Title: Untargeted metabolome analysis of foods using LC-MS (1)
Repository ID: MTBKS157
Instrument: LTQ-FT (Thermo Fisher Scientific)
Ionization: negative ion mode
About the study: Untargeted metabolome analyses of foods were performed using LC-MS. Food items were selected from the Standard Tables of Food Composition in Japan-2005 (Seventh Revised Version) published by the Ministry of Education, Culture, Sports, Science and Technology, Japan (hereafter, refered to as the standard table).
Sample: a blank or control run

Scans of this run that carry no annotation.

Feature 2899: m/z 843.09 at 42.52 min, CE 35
# mass,rel. int.
601.38,347
736.83,588
758.70,242
796.73,262
798.62,744
801.48,377
813.14,999
814.80,305
824.65,260
841.13,130

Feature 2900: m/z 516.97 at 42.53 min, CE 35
# mass,rel. int.
371.29,544
395.11,370
421.14,335
455.00,999
471.38,322
481.30,195
493.95,521
498.87,465
500.06,529
507.17,418

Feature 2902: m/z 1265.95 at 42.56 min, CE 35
# mass,rel. int.
1006.00,382
1009.38,293
1106.03,999
1210.88,201
1219.33,123

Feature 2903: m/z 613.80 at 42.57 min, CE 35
# mass,rel. int.
329.19,77
483.90,103
524.02,94
545.87,91
551.18,87
554.68,96
567.03,480
577.19,80
581.25,110
595.76,999

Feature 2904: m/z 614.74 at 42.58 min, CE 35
# mass,rel. int.
236.95,544
443.38,448
540.69,954
545.07,842
568.58,891
580.28,837
596.89,401
597.75,980
605.26,999
606.20,818

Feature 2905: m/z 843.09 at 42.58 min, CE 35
# mass,rel. int.
333.79,193
668.50,182
774.20,198
796.58,523
798.67,131
809.16,173
819.63,999
825.32,523
830.19,372
832.45,120

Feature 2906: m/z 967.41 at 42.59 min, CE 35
# mass,rel. int.
538.24,185
751.75,310
806.90,284
821.23,514
839.22,163
861.30,487
921.53,479
924.06,999
949.61,369
957.56,409

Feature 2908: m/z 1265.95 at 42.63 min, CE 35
# mass,rel. int.
1106.09,999
1219.64,64
1247.27,149

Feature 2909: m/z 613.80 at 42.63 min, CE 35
# mass,rel. int.
440.30,178
455.47,276
472.11,204
476.70,601
568.06,352
577.31,455
590.12,203
591.30,999
595.30,930
605.12,325

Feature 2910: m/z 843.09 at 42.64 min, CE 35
# mass,rel. int.
542.95,486
623.40,264
770.66,304
781.07,360
786.43,228
799.73,248
805.29,430
806.93,999
824.44,659
838.68,814

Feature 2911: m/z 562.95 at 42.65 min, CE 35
# mass,rel. int.
408.83,303
431.06,549
507.05,425
515.41,569
517.12,999
518.89,180
539.93,582
543.98,712
544.93,323
549.61,183

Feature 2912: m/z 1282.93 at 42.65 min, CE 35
# mass,rel. int.
1106.10,875
1210.39,366
1223.96,999
1264.86,866

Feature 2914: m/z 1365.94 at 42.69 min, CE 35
# mass,rel. int.
1205.90,999

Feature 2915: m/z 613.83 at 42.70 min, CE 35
# mass,rel. int.
361.31,181
499.82,189
519.30,308
524.23,338
539.08,374
554.39,197
557.83,739
595.13,612
600.04,210
605.21,999

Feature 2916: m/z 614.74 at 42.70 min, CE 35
# mass,rel. int.
437.08,507
467.93,302
567.82,999
569.76,252
578.64,322
581.20,638
588.07,884
596.62,854
598.66,303
605.16,356

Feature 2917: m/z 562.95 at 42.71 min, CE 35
# mass,rel. int.
472.87,101
494.98,221
501.72,270
502.83,112
515.16,298
517.06,288
519.22,339
519.92,237
545.01,999
553.95,180

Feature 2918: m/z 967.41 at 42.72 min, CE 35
# mass,rel. int.
806.02,879
807.18,999
908.61,911
919.80,902
923.16,693
946.75,387
957.83,439

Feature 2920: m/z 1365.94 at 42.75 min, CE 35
# mass,rel. int.
1307.74,418
1352.08,792
1362.63,999

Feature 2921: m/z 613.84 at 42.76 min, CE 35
# mass,rel. int.
467.15,999
496.00,461
528.07,564
567.00,800
569.96,595
581.38,411
584.83,843
590.72,480
596.97,950
606.33,487

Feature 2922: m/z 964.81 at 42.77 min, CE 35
# mass,rel. int.
329.19,503
920.70,999
947.11,613
964.48,773

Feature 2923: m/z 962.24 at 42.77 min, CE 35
# mass,rel. int.
894.05,222
930.03,999
939.27,261
954.88,274

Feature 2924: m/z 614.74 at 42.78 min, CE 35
# mass,rel. int.
482.96,390
507.34,243
562.33,359
567.87,607
569.06,474
575.78,362
583.58,694
595.90,376
596.70,999
599.70,241

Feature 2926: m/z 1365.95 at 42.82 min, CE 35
# mass,rel. int.
1206.13,429
1345.06,999
1345.83,141

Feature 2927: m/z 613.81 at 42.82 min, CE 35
# mass,rel. int.
551.47,457
554.28,235
558.06,370
560.84,420
567.33,516
568.42,270
569.85,299
577.94,999
592.01,712
605.55,490

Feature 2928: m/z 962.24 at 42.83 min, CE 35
# mass,rel. int.
614.31,661
814.74,397
828.17,999
918.57,513
925.93,192

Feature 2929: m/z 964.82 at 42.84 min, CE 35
# mass,rel. int.
315.44,315
730.78,416
774.11,672
906.70,668
920.13,275
933.02,208
933.67,913
944.31,348
964.56,999

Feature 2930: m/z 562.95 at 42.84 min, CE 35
# mass,rel. int.
421.30,412
493.96,373
500.96,281
507.80,189
516.87,948
518.92,999
531.63,359
535.65,358
544.75,685
547.94,744

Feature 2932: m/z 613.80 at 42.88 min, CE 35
# mass,rel. int.
527.11,288
550.08,472
557.96,490
567.94,999
570.11,705
570.97,267
581.71,240
596.69,375
604.88,626
613.60,875

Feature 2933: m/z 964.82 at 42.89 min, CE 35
# mass,rel. int.
662.52,260
750.74,251
918.99,279
923.64,107
941.42,999
947.18,174
955.85,119

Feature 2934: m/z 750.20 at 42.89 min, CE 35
# mass,rel. int.
616.30,512
703.60,999
704.80,560
706.40,521
717.59,559
720.22,512
724.98,519
734.72,888
739.71,571
750.27,579
